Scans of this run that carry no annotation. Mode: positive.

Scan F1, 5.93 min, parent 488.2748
163.070 <10>,
177.089 <72>,
207.100 <56>,
239.124 <15>,
253.142 <42>,
269.136 <9>,
283.152 <100>,
284.157 <12>,
285.166 <18>,
315.175 <25>,
316.178 <10>,
359.201 <17>,
360.206 <9>,
386.961 <7>,
402.202 <7>,
426.143 <10>,
469.362 <8>,
477.240 <9>

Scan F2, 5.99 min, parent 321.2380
134.969 <22>,
141.129 <37>,
143.111 <43>,
177.091 <39>,
204.047 <45>,
224.874 <46>,
230.073 <56>,
255.120 <54>,
257.174 <33>,
263.167 <37>,
279.092 <41>,
285.217 <33>,
303.071 <63>,
315.034 <37>,
315.969 <49>,
319.179 <100>,
319.219 <92>,
319.303 <42>

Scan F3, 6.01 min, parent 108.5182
77.998 <12>,
87.002 <12>,
89.508 <10>,
89.632 <8>,
98.511 <100>

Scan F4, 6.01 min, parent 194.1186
135.959 <18>,
151.933 <23>,
151.952 <24>,
153.948 <23>,
169.959 <12>,
194.120 <100>

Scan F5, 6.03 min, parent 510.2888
152.087 <7>,
177.089 <85>,
178.092 <11>,
207.098 <51>,
208.098 <13>,
223.125 <9>,
237.110 <11>,
253.145 <24>,
258.963 <7>,
283.151 <100>,
284.155 <12>,
284.986 <7>,
290.009 <6>,
359.209 <34>,
360.213 <10>,
377.218 <6>,
467.164 <8>,
493.207 <7>

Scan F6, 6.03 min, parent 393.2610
140.036 <44>,
179.081 <23>,
182.955 <22>,
203.055 <30>,
207.103 <25>,
220.068 <16>,
220.960 <27>,
222.944 <27>,
241.961 <17>,
253.934 <36>,
272.937 <18>,
283.149 <17>,
334.112 <28>,
352.194 <26>,
354.785 <19>,
358.300 <17>,
359.203 <18>,
393.264 <100>

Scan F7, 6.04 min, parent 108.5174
87.004 <4>,
89.504 <38>,
97.516 <66>,
98.015 <24>,
98.513 <100>,
98.573 <4>,
98.679 <8>

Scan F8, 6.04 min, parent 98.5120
78.000 <100>,
83.043 <22>,
87.005 <91>,
96.004 <13>

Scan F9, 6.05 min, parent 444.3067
101.091 <21>,
159.965 <13>,
163.039 <13>,
174.942 <13>,
199.069 <18>,
201.075 <11>,
244.115 <10>,
275.010 <11>,
299.157 <29>,
349.917 <10>,
355.171 <13>,
358.132 <11>,
361.138 <24>,
379.144 <67>,
399.247 <100>,
400.244 <12>,
402.167 <11>,
430.289 <10>

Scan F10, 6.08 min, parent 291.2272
115.958 <4>,
149.099 <3>,
174.136 <5>,
207.046 <8>,
208.870 <5>,
231.169 <4>,
233.227 <3>,
255.176 <4>,
291.231 <100>

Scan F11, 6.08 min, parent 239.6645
95.086 <59>,
113.094 <41>,
131.071 <56>,
131.086 <57>,
144.983 <60>,
151.980 <59>,
155.147 <48>,
203.021 <44>,
204.127 <68>,
216.117 <100>,
218.132 <93>,
225.140 <95>,
227.114 <47>,
229.119 <83>

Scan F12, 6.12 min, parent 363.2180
91.056 <26>,
104.999 <57>,
169.194 <21>,
178.025 <17>,
178.970 <12>,
185.128 <16>,
208.104 <19>,
212.010 <13>,
241.213 <62>,
252.117 <12>,
259.225 <13>,
266.215 <14>,
282.234 <21>,
315.800 <13>,
327.265 <21>,
341.238 <14>,
346.203 <13>,
363.213 <100>

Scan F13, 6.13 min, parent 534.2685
180.066 <15>,
287.191 <7>,
293.204 <8>,
297.215 <8>,
301.146 <11>,
319.117 <7>,
348.304 <7>,
366.085 <49>,
367.079 <8>,
371.197 <9>,
441.132 <9>,
473.008 <7>,
474.254 <7>,
491.903 <8>,
512.317 <7>,
517.315 <8>,
531.274 <7>,
534.267 <100>

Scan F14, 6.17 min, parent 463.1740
150.135 <23>,
227.128 <31>,
245.099 <24>,
275.005 <24>,
343.209 <23>,
383.047 <25>,
390.331 <29>,
397.106 <55>,
398.124 <29>,
422.136 <30>,
427.223 <26>,
429.236 <24>,
440.155 <62>,
442.187 <29>,
443.058 <27>,
443.319 <26>,
458.167 <100>,
459.168 <36>

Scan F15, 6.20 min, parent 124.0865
113.966 <55>,
124.086 <100>

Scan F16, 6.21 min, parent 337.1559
165.037 <14>,
179.050 <11>,
207.081 <12>,
227.078 <14>,
239.135 <13>,
251.069 <16>,
253.100 <11>,
255.103 <43>,
271.102 <21>,
273.116 <44>,
291.125 <70>,
292.127 <12>,
296.119 <14>,
298.139 <9>,
309.135 <29>,
314.142 <100>,
316.151 <11>,
337.159 <16>

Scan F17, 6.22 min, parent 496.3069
228.112 <31>,
239.129 <38>,
253.086 <50>,
254.098 <42>,
255.102 <100>,
257.140 <25>,
271.130 <23>,
273.117 <36>,
291.125 <23>,
314.144 <23>,
415.302 <86>,
416.304 <69>,
455.279 <49>,
473.293 <80>,
474.281 <28>,
490.296 <31>,
491.295 <25>,
496.300 <27>

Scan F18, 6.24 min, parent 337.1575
87.045 <24>,
143.105 <17>,
199.006 <25>,
199.046 <17>,
253.093 <27>,
255.108 <50>,
274.121 <26>,
275.101 <21>,
289.133 <18>,
290.122 <27>,
291.129 <100>,
295.259 <17>,
296.862 <20>,
303.225 <21>,
314.116 <20>,
314.148 <56>,
332.185 <20>,
337.161 <26>

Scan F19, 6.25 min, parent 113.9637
90.948 <8>,
113.963 <100>

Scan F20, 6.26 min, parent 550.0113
115.014 <13>,
115.957 <34>,
121.065 <15>,
133.971 <15>,
167.141 <15>,
258.043 <14>,
293.132 <15>,
349.115 <15>,
359.256 <16>,
439.317 <14>,
453.946 <18>,
497.480 <13>,
526.991 <38>,
527.527 <19>,
533.244 <14>,
538.995 <21>,
543.975 <17>,
547.377 <100>

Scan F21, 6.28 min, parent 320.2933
96.043 <8>,
111.076 <2>,
139.110 <3>,
154.066 <2>,
162.078 <2>,
181.001 <2>,
193.130 <1>,
214.013 <2>,
258.057 <1>,
267.024 <3>,
268.967 <1>,
272.851 <2>,
275.011 <1>,
279.042 <1>,
296.053 <3>,
303.234 <1>,
307.041 <2>,
320.294 <100>

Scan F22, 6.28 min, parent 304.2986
151.937 <2>,
164.898 <3>,
235.992 <4>,
241.214 <3>,
250.940 <3>,
260.058 <2>,
263.159 <2>,
270.237 <3>,
271.082 <3>,
302.212 <2>,
302.296 <3>,
304.299 <100>

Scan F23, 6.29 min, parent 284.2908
97.071 <63>,
111.116 <56>,
125.134 <67>,
127.146 <73>,
167.147 <100>,
181.163 <56>,
181.871 <61>,
193.195 <52>,
199.170 <79>,
215.966 <56>,
223.171 <49>,
229.109 <81>,
239.249 <55>,
247.239 <97>,
248.243 <68>,
259.844 <50>,
261.185 <50>,
265.250 <55>

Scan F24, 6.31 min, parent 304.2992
109.099 <6>,
130.925 <5>,
141.125 <4>,
153.122 <5>,
169.023 <5>,
173.131 <5>,
218.947 <6>,
227.020 <3>,
243.151 <5>,
256.946 <6>,
262.191 <4>,
263.202 <4>,
277.041 <6>,
279.902 <7>,
285.185 <7>,
285.206 <7>,
304.301 <100>

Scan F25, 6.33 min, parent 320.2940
93.068 <5>,
96.043 <13>,
158.952 <5>,
182.062 <5>,
183.169 <5>,
197.875 <5>,
217.959 <6>,
231.024 <4>,
253.113 <5>,
263.197 <5>,
272.875 <5>,
274.897 <4>,
280.182 <4>,
297.103 <4>,
303.224 <4>,
304.069 <4>,
318.315 <6>,
320.294 <100>

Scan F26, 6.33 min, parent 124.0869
114.968 <16>,
124.086 <100>

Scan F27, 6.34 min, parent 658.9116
89.058 <76>,
121.065 <98>,
133.077 <75>,
191.106 <63>,
207.100 <71>,
251.826 <60>,
265.168 <82>,
283.154 <100>,
344.139 <64>,
351.235 <62>,
391.309 <65>,
464.840 <60>,
496.305 <69>,
644.579 <77>,
656.364 <59>,
656.441 <74>,
657.362 <64>,
658.919 <88>

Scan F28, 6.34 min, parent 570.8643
89.059 <62>,
91.052 <62>,
147.081 <62>,
177.109 <64>,
194.077 <55>,
241.952 <66>,
243.148 <65>,
317.713 <68>,
335.259 <57>,
447.891 <83>,
451.251 <100>,
498.829 <73>,
545.304 <59>,
545.785 <68>,
546.074 <66>,
560.369 <55>,
562.346 <77>,
570.858 <77>

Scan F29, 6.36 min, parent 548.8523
115.962 <49>,
133.090 <45>,
165.092 <45>,
177.112 <28>,
232.139 <29>,
249.190 <30>,
322.932 <29>,
359.057 <29>,
495.248 <29>,
518.997 <33>,
526.994 <100>,
527.492 <45>,
527.994 <40>,
528.485 <29>,
538.506 <66>,
546.380 <30>,
546.402 <36>,
548.852 <41>

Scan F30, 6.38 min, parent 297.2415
97.968 <46>,
99.043 <48>,
132.087 <38>,
138.142 <63>,
139.072 <41>,
153.125 <41>,
156.181 <47>,
159.138 <47>,
171.106 <38>,
221.195 <67>,
233.234 <45>,
249.964 <37>,
254.221 <42>,
261.224 <39>,
277.217 <36>,
279.233 <100>,
280.228 <82>,
295.244 <39>

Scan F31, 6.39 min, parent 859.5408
83.051 <6>,
184.072 <12>,
214.965 <5>,
263.034 <5>,
271.932 <4>,
291.236 <5>,
315.173 <3>,
318.092 <4>,
350.934 <4>,
474.288 <3>,
507.272 <7>,
570.183 <4>,
611.321 <4>,
636.014 <4>,
773.416 <4>,
855.586 <20>,
856.585 <10>,
859.538 <100>

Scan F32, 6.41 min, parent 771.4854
116.961 <3>,
234.997 <3>,
248.179 <4>,
351.174 <3>,
363.114 <3>,
375.187 <3>,
376.252 <3>,
427.234 <3>,
436.184 <4>,
440.204 <3>,
524.722 <3>,
553.884 <5>,
639.196 <3>,
686.027 <3>,
698.200 <3>,
706.242 <3>,
768.577 <6>,
771.481 <100>

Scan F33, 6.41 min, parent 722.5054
149.104 <10>,
165.089 <8>,
177.114 <15>,
187.038 <7>,
291.231 <22>,
334.040 <7>,
370.036 <7>,
377.846 <9>,
387.209 <7>,
395.955 <8>,
414.301 <8>,
427.246 <14>,
475.038 <7>,
493.458 <7>,
576.464 <7>,
705.465 <15>,
705.508 <10>,
722.511 <100>

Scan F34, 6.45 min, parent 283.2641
95.084 <32>,
97.005 <25>,
113.131 <39>,
125.093 <30>,
153.128 <61>,
161.096 <33>,
163.146 <40>,
169.147 <31>,
185.116 <29>,
211.127 <29>,
235.838 <26>,
237.948 <32>,
241.974 <37>,
256.264 <32>,
265.199 <29>,
265.250 <62>,
267.274 <26>,
283.266 <100>

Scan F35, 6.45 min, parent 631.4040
131.010 <15>,
139.036 <16>,
183.173 <16>,
194.990 <15>,
226.011 <26>,
247.014 <15>,
263.202 <22>,
269.144 <18>,
281.928 <21>,
321.221 <20>,
325.202 <15>,
327.194 <100>,
336.200 <16>,
379.110 <16>,
405.115 <16>,
589.843 <17>,
594.607 <21>,
624.029 <18>

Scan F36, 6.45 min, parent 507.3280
96.089 <8>,
99.988 <8>,
137.101 <7>,
144.066 <11>,
155.177 <10>,
251.030 <7>,
261.022 <8>,
295.196 <11>,
305.161 <9>,
347.153 <11>,
366.202 <7>,
411.397 <7>,
419.196 <9>,
424.156 <9>,
435.162 <8>,
465.160 <10>,
504.368 <7>,
507.326 <100>

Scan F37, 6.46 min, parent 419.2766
95.084 <11>,
161.062 <15>,
169.054 <16>,
177.086 <15>,
207.094 <11>,
220.927 <13>,
245.073 <19>,
246.857 <17>,
275.186 <13>,
276.169 <15>,
309.167 <15>,
336.028 <13>,
339.235 <13>,
380.226 <13>,
381.302 <11>,
385.285 <16>,
401.259 <13>,
419.276 <100>

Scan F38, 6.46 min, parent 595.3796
128.997 <24>,
132.963 <20>,
226.104 <21>,
239.108 <22>,
240.004 <23>,
294.041 <20>,
327.188 <29>,
350.831 <21>,
364.352 <20>,
365.228 <20>,
369.209 <34>,
376.021 <23>,
384.172 <20>,
427.087 <20>,
509.326 <20>,
535.281 <21>,
539.291 <38>,
595.382 <100>

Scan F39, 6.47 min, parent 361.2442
99.117 <36>,
103.020 <100>,
105.001 <89>,
113.098 <19>,
123.011 <35>,
127.146 <20>,
146.026 <30>,
158.029 <27>,
175.043 <54>,
176.048 <19>,
179.036 <23>,
241.221 <27>,
242.225 <19>,
273.146 <24>,
273.187 <35>,
291.197 <49>,
344.226 <75>,
345.229 <33>

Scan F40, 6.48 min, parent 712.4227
128.998 <4>,
200.103 <1>,
263.197 <7>,
264.193 <2>,
303.775 <1>,
312.168 <6>,
313.183 <6>,
347.223 <3>,
353.249 <1>,
366.208 <23>,
367.202 <5>,
368.252 <1>,
369.206 <100>,
369.293 <1>,
370.214 <14>,
371.215 <2>,
384.233 <2>,
442.871 <1>

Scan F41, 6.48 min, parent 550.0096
111.040 <27>,
129.048 <31>,
178.901 <33>,
196.888 <33>,
205.128 <33>,
241.188 <31>,
257.932 <28>,
259.931 <31>,
278.103 <30>,
509.146 <35>,
517.987 <28>,
526.992 <100>,
527.484 <32>,
528.017 <49>,
537.016 <48>,
543.952 <30>,
545.961 <50>,
548.335 <30>

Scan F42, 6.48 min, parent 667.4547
121.014 <4>,
263.199 <6>,
271.058 <4>,
312.177 <7>,
313.181 <8>,
319.220 <5>,
321.240 <4>,
322.242 <5>,
323.250 <3>,
366.204 <28>,
367.218 <5>,
369.207 <100>,
370.211 <15>,
371.210 <16>,
383.217 <4>,
642.385 <3>,
643.586 <6>,
644.583 <6>

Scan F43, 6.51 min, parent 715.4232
165.088 <28>,
194.064 <26>,
210.112 <37>,
305.194 <24>,
319.193 <34>,
353.176 <23>,
369.208 <100>,
370.197 <42>,
410.268 <22>,
437.942 <30>,
471.180 <32>,
473.079 <31>,
476.226 <53>,
507.224 <29>,
565.969 <24>,
654.793 <25>,
695.410 <23>,
713.417 <26>

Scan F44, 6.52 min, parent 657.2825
212.020 <2>,
214.017 <1>,
240.051 <3>,
251.017 <2>,
268.044 <10>,
269.044 <2>,
286.055 <45>,
287.056 <8>,
288.046 <2>,
454.242 <100>,
455.243 <20>,
456.237 <7>

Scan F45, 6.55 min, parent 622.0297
101.061 <4>,
177.091 <6>,
208.963 <4>,
216.927 <4>,
283.150 <5>,
291.938 <4>,
321.240 <10>,
331.949 <9>,
349.031 <4>,
353.096 <5>,
393.972 <5>,
476.000 <7>,
477.964 <6>,
539.998 <8>,
558.014 <9>,
559.379 <6>,
619.452 <6>,
622.031 <100>

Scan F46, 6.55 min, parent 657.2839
212.015 <11>,
256.039 <8>,
258.049 <7>,
268.043 <6>,
286.052 <49>,
317.008 <7>,
367.268 <5>,
388.147 <6>,
432.945 <5>,
451.059 <6>,
454.241 <100>,
455.252 <9>,
456.247 <6>,
469.072 <12>,
487.080 <24>,
489.077 <7>,
570.190 <6>,
655.267 <49>

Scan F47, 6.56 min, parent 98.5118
79.002 <20>,
87.003 <100>,
88.005 <21>,
96.014 <27>

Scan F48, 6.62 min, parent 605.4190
178.994 <9>,
184.076 <9>,
228.240 <9>,
258.255 <9>,
276.114 <9>,
305.241 <10>,
307.204 <11>,
313.214 <9>,
319.227 <7>,
321.241 <40>,
323.220 <11>,
333.176 <8>,
347.006 <12>,
399.232 <8>,
426.240 <10>,
429.302 <8>,
448.189 <8>,
605.424 <100>

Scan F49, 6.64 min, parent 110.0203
90.009 <36>,
99.013 <100>

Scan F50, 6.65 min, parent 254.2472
86.059 <10>,
102.092 <11>,
125.132 <13>,
135.127 <15>,
139.153 <15>,
141.124 <13>,
143.105 <11>,
145.058 <10>,
149.127 <13>,
194.077 <13>,
198.172 <9>,
219.204 <13>,
220.216 <13>,
231.908 <10>,
235.203 <10>,
236.943 <10>,
247.976 <13>,
254.244 <100>

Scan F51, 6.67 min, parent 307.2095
93.072 <31>,
102.948 <26>,
121.013 <40>,
132.960 <37>,
144.953 <39>,
153.003 <33>,
159.079 <33>,
187.101 <23>,
204.979 <46>,
215.023 <53>,
223.116 <34>,
234.988 <38>,
241.080 <30>,
247.081 <27>,
259.135 <27>,
305.246 <47>,
305.305 <23>,
307.211 <100>

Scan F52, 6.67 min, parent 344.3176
95.087 <25>,
121.028 <17>,
122.023 <35>,
123.114 <19>,
141.096 <43>,
149.069 <21>,
149.126 <19>,
165.008 <56>,
174.993 <23>,
176.029 <100>,
192.994 <17>,
284.188 <16>,
295.222 <17>,
301.176 <17>,
306.802 <18>,
314.171 <24>,
327.281 <30>,
342.337 <17>

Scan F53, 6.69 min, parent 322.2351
85.099 <5>,
154.056 <5>,
162.957 <7>,
219.027 <6>,
225.144 <7>,
226.170 <5>,
241.105 <4>,
261.058 <4>,
281.208 <100>,
281.871 <5>,
282.212 <25>,
283.049 <5>,
283.215 <5>,
303.231 <5>,
305.225 <6>,
305.244 <6>,
320.227 <5>,
320.293 <24>

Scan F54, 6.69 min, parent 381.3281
122.061 <15>,
124.035 <10>,
141.949 <11>,
170.983 <8>,
200.941 <9>,
207.134 <7>,
209.117 <10>,
219.049 <11>,
221.226 <10>,
239.968 <7>,
331.107 <9>,
342.243 <12>,
343.182 <9>,
344.290 <14>,
365.296 <11>,
367.280 <14>,
379.246 <10>,
381.331 <100>

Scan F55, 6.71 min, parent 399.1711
98.981 <45>,
99.959 <65>,
105.000 <44>,
127.076 <39>,
146.972 <51>,
153.054 <57>,
184.074 <43>,
189.957 <79>,
195.067 <57>,
197.875 <43>,
207.966 <52>,
208.972 <100>,
229.179 <52>,
298.117 <41>,
306.124 <65>,
338.245 <44>,
361.158 <57>,
363.375 <41>

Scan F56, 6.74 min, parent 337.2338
99.119 <17>,
111.079 <17>,
124.039 <14>,
135.010 <93>,
143.129 <23>,
151.129 <19>,
153.022 <52>,
158.994 <14>,
241.190 <21>,
263.244 <18>,
263.925 <15>,
265.277 <14>,
285.186 <15>,
306.206 <22>,
310.906 <13>,
321.210 <100>,
330.975 <18>,
335.244 <26>

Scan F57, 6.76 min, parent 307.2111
107.068 <9>,
121.012 <34>,
153.006 <9>,
167.985 <8>,
171.011 <12>,
206.189 <7>,
223.117 <19>,
231.142 <11>,
237.120 <7>,
240.106 <9>,
262.873 <7>,
265.055 <7>,
289.173 <8>,
289.211 <10>,
301.083 <10>,
305.250 <12>,
305.292 <7>,
307.212 <100>

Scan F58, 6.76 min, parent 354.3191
107.024 <24>,
131.098 <39>,
209.003 <17>,
250.973 <18>,
263.193 <19>,
267.278 <18>,
279.154 <20>,
312.170 <21>,
313.301 <35>,
328.999 <16>,
331.301 <62>,
332.312 <27>,
337.286 <26>,
338.340 <16>,
347.212 <23>,
350.319 <19>,
352.188 <20>,
354.320 <100>

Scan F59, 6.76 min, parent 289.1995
93.071 <19>,
107.049 <22>,
121.013 <100>,
133.068 <17>,
133.099 <17>,
139.005 <16>,
153.002 <49>,
155.018 <19>,
171.012 <43>,
194.030 <21>,
203.090 <22>,
205.105 <31>,
213.105 <19>,
223.124 <40>,
224.117 <20>,
224.956 <19>,
239.110 <48>,
246.135 <27>

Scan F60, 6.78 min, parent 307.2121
107.072 <13>,
117.059 <21>,
120.997 <20>,
121.011 <42>,
137.004 <19>,
172.011 <23>,
181.029 <18>,
205.105 <13>,
223.121 <36>,
224.123 <24>,
235.201 <15>,
239.121 <16>,
246.132 <19>,
289.190 <19>,
304.889 <20>,
305.233 <13>,
305.307 <11>,
307.213 <100>

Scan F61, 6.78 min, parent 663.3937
135.008 <5>,
137.009 <7>,
184.076 <6>,
196.986 <5>,
231.129 <5>,
248.107 <7>,
254.150 <6>,
286.048 <6>,
305.251 <6>,
341.177 <6>,
342.831 <6>,
343.188 <100>,
344.186 <8>,
391.306 <9>,
459.295 <6>,
553.299 <6>,
586.497 <5>,
644.565 <5>

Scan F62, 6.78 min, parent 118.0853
91.056 <14>,
95.002 <8>,
102.983 <5>,
118.085 <100>

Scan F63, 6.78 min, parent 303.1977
85.101 <32>,
86.921 <13>,
109.100 <23>,
135.009 <100>,
146.127 <30>,
174.958 <25>,
180.998 <10>,
195.101 <20>,
271.238 <26>,
276.798 <8>,
281.084 <24>,
281.105 <13>,
283.022 <13>,
286.248 <21>,
303.196 <69>

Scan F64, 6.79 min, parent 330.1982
91.058 <17>,
119.086 <100>,
145.032 <29>,
153.002 <11>,
171.014 <12>,
195.079 <12>,
223.117 <36>,
237.125 <36>,
241.203 <12>,
283.967 <12>,
290.203 <15>,
293.243 <19>,
307.214 <31>,
308.211 <23>,
315.177 <91>,
316.189 <37>,
319.685 <14>,
330.199 <57>

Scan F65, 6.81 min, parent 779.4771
299.263 <3>,
324.302 <3>,
329.168 <4>,
330.182 <3>,
371.197 <3>,
384.204 <3>,
399.217 <15>,
401.234 <100>,
402.239 <28>,
402.298 <3>,
403.238 <12>,
414.225 <3>,
429.954 <4>,
507.268 <5>,
601.489 <6>,
694.016 <7>,
730.976 <3>,
735.159 <3>

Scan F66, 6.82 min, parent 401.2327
99.121 <11>,
184.075 <12>,
200.177 <11>,
235.058 <13>,
235.194 <15>,
238.021 <12>,
261.128 <11>,
271.239 <15>,
287.053 <12>,
297.186 <11>,
316.090 <11>,
335.227 <11>,
354.223 <11>,
363.262 <13>,
383.146 <11>,
399.216 <100>,
399.313 <21>,
401.235 <98>

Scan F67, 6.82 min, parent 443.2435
99.116 <7>,
118.970 <6>,
130.980 <7>,
153.992 <5>,
178.920 <10>,
182.975 <5>,
182.991 <6>,
194.997 <5>,
214.962 <6>,
258.951 <6>,
288.098 <5>,
307.154 <5>,
373.911 <6>,
385.199 <18>,
386.213 <5>,
401.169 <6>,
404.130 <5>,
443.245 <100>

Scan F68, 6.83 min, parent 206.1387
135.112 <15>,
148.087 <20>,
151.154 <25>,
165.157 <29>,
170.116 <24>,
206.136 <100>

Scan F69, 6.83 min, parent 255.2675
83.083 <69>,
111.078 <100>,
111.117 <83>,
116.906 <95>,
153.090 <80>,
173.136 <69>,
197.012 <82>,
199.005 <54>,
213.850 <49>,
215.917 <65>,
231.891 <80>,
233.897 <24>,
255.268 <22>

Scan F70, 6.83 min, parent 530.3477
151.111 <78>,
157.083 <76>,
187.030 <77>,
189.123 <85>,
190.884 <89>,
213.149 <75>,
254.978 <65>,
255.237 <72>,
259.125 <66>,
264.118 <75>,
273.961 <100>,
329.211 <65>,
352.958 <75>,
359.811 <79>,
360.199 <85>,
419.112 <75>,
429.342 <85>,
489.986 <90>

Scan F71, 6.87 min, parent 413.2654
123.124 <8>,
173.060 <11>,
174.058 <21>,
200.044 <9>,
202.052 <19>,
218.048 <10>,
227.046 <7>,
229.123 <8>,
245.059 <10>,
255.235 <8>,
262.075 <7>,
265.120 <8>,
268.982 <8>,
303.160 <8>,
386.233 <29>,
411.268 <11>,
411.303 <8>,
413.268 <100>

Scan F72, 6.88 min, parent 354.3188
95.022 <29>,
137.056 <22>,
199.004 <16>,
209.113 <19>,
238.219 <17>,
239.094 <15>,
285.101 <24>,
313.291 <29>,
321.314 <22>,
331.300 <50>,
332.227 <53>,
332.320 <38>,
335.278 <22>,
335.298 <19>,
340.991 <22>,
349.339 <17>,
352.320 <40>,
354.324 <100>

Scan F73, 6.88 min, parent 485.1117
117.090 <4>,
128.997 <4>,
135.117 <4>,
163.072 <8>,
169.049 <5>,
170.078 <4>,
180.057 <5>,
184.077 <4>,
224.063 <7>,
268.205 <4>,
284.193 <5>,
299.084 <5>,
303.066 <4>,
371.152 <5>,
374.102 <6>,
394.291 <4>,
483.270 <8>,
485.113 <100>

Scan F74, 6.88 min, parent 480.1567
125.102 <8>,
167.049 <14>,
207.033 <30>,
223.063 <100>,
225.045 <13>,
225.059 <12>,
267.001 <18>,
281.050 <31>,
282.047 <18>,
297.083 <36>,
298.086 <7>,
299.060 <39>,
300.061 <8>,
355.071 <23>,
371.094 <16>,
373.131 <8>,
445.116 <8>,
477.299 <8>

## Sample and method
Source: Homo sapiens
Instrument: maXis
Method: C18 reverse phase, ESI positive, maXis
Extract: methanol-water (4:1)
Material: saliva
Clinical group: severe dental caries
Dentition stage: Mixed
Project: Children Saliva
Keywords: Saliva Childhood Caries Health
MassIVE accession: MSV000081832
